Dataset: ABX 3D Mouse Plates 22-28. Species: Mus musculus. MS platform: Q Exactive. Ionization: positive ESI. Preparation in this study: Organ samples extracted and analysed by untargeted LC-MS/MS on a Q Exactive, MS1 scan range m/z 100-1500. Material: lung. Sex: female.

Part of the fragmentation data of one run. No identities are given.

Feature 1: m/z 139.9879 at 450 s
56.9653 : 1.2%; 57.9353 : 16.9%; 74.0967 : 3.5%; 98.9614 : 10.7%; 98.9841 : 1.6%; 116.9720 : 100.0%; 117.9757 : 1.0%; 126.9672 : 1.3%; 139.9880 : 5.1%

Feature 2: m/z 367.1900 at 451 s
116.9720 : 29.8%; 116.9846 : 14.0%; 131.0001 : 12.2%; 143.0000 : 9.1%; 145.0159 : 15.3%; 155.0369 : 3.6%; 157.0160 : 9.6%; 158.9952 : 28.3%; 159.0315 : 6.1%; 167.0367 : 7.3%; 170.9949 : 19.7%; 173.0109 : 49.7%; 174.9900 : 46.3%; 177.0059 : 22.5%; 181.0516 : 14.3%; 185.0110 : 17.5%; 187.0263 : 17.6%; 189.0058 : 37.5%; 191.0211 : 11.8%; 199.0267 : 8.2%; 203.0214 : 9.1%; 213.0425 : 3.5%; 285.1354 : 23.0%; 303.1464 : 100.0%; 304.1495 : 7.7%; 321.1571 : 39.1%; 326.1624 : 10.4%; 339.1678 : 7.3%

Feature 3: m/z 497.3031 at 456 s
98.9843 : 24.3%; 115.9642 : 6.3%; 155.0106 : 66.6%; 183.0418 : 100.0%; 184.0739 : 9.9%; 259.2074 : 4.6%

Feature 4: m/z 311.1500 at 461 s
116.9846 : 6.6%; 131.0002 : 33.5%; 140.9846 : 9.9%; 143.0002 : 25.2%; 145.0158 : 10.0%; 153.0208 : 9.5%; 156.9796 : 4.4%; 157.0159 : 16.1%; 167.0365 : 13.1%; 169.0159 : 4.4%; 170.9952 : 28.2%; 171.0313 : 9.8%; 174.9901 : 54.5%; 181.0524 : 16.3%; 185.0108 : 52.2%; 185.0464 : 5.4%; 189.0057 : 100.0%; 195.0678 : 11.5%; 199.0265 : 27.6%; 203.0213 : 42.0%; 207.0678 : 4.4%; 209.0833 : 9.8%; 213.0417 : 9.0%; 217.0369 : 7.4%; 225.0425 : 4.2%; 307.1190 : 3.7%; 309.1369 : 10.1%; 311.1516 : 4.6%

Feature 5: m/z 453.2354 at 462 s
62.9821 : 35.6%; 124.9374 : 23.2%; 156.9640 : 25.3%; 164.8324 : 3.0%; 187.9463 : 3.8%; 233.1760 : 3.0%; 280.7196 : 3.1%; 297.8893 : 3.0%; 421.2086 : 66.6%; 453.2351 : 100.0%

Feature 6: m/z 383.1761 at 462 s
55.9351 : 8.3%; 72.9375 : 17.6%; 78.9513 : 4.3%; 81.0700 : 5.8%; 90.9474 : 5.7%; 129.9262 : 4.7%; 140.9147 : 100.0%; 158.9249 : 5.9%; 178.9793 : 6.4%; 254.2393 : 5.2%; 271.0494 : 20.4%; 302.9979 : 4.8%; 323.3974 : 4.6%; 383.1734 : 68.7%

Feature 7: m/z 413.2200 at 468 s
116.9844 : 8.2%; 131.0002 : 28.9%; 145.0155 : 23.0%; 153.0215 : 12.4%; 157.0162 : 23.8%; 166.9847 : 22.7%; 167.0371 : 12.7%; 170.9953 : 9.4%; 171.0316 : 9.2%; 174.9901 : 11.4%; 181.0522 : 20.1%; 185.0105 : 11.4%; 189.0059 : 29.3%; 195.0671 : 11.3%; 203.0220 : 10.2%; 209.0845 : 9.8%; 231.0170 : 46.1%; 233.0335 : 18.0%; 237.1148 : 9.0%; 241.0364 : 9.8%; 245.0318 : 100.0%; 259.0476 : 68.7%; 273.0629 : 13.5%; 287.0784 : 13.6%; 301.0959 : 8.0%; 315.1073 : 11.0%; 411.2031 : 11.1%; 413.2195 : 67.2%

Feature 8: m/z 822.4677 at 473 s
62.9822 : 9.4%; 88.9973 : 27.1%; 116.9923 : 1.7%; 162.9070 : 8.9%; 184.0738 : 1.8%; 219.1663 : 1.4%; 234.1344 : 1.4%; 252.1619 : 1.5%; 256.1161 : 1.8%; 286.9832 : 2.3%; 325.2103 : 1.6%; 327.2267 : 100.0%; 328.2301 : 7.7%; 398.7345 : 1.7%; 430.1757 : 14.0%; 444.1569 : 2.5%; 656.9036 : 1.7%; 822.4694 : 7.0%

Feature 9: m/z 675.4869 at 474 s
127.0513 : 2.8%; 148.0968 : 2.2%; 156.9785 : 2.6%; 200.9315 : 2.7%; 319.1943 : 100.0%; 320.1976 : 5.0%; 321.2098 : 54.2%; 337.2048 : 66.9%; 338.2098 : 2.9%; 339.2206 : 65.0%; 360.2204 : 4.1%; 395.2448 : 11.7%; 519.0847 : 2.4%

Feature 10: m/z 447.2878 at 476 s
51.0091 : 2.8%; 83.0854 : 3.7%; 87.8950 : 3.1%; 98.9843 : 33.2%; 155.0105 : 84.0%; 183.0416 : 100.0%; 184.0447 : 3.4%; 340.2064 : 4.1%; 384.3798 : 3.9%

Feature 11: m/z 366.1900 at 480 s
61.0215 : 5.2%; 131.0002 : 27.9%; 140.9845 : 7.2%; 143.0001 : 7.9%; 157.0162 : 6.4%; 167.0372 : 12.0%; 170.9321 : 7.8%; 170.9955 : 33.5%; 174.9898 : 51.2%; 181.0520 : 8.1%; 185.0109 : 55.7%; 189.0058 : 100.0%; 195.0677 : 13.6%; 199.0261 : 32.2%; 203.0216 : 51.6%; 213.0439 : 7.1%; 217.0378 : 8.3%; 241.0724 : 10.4%; 282.3407 : 6.3%; 323.1522 : 7.8%; 325.1656 : 47.8%

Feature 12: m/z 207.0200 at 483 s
74.9378 : 1.0%; 84.9456 : 1.2%; 98.9609 : 1.0%; 115.9641 : 100.0%; 116.9725 : 4.2%; 133.9747 : 19.4%; 138.9800 : 1.5%; 142.9752 : 1.3%; 156.9907 : 3.9%; 165.9910 : 6.8%; 184.0016 : 10.8%
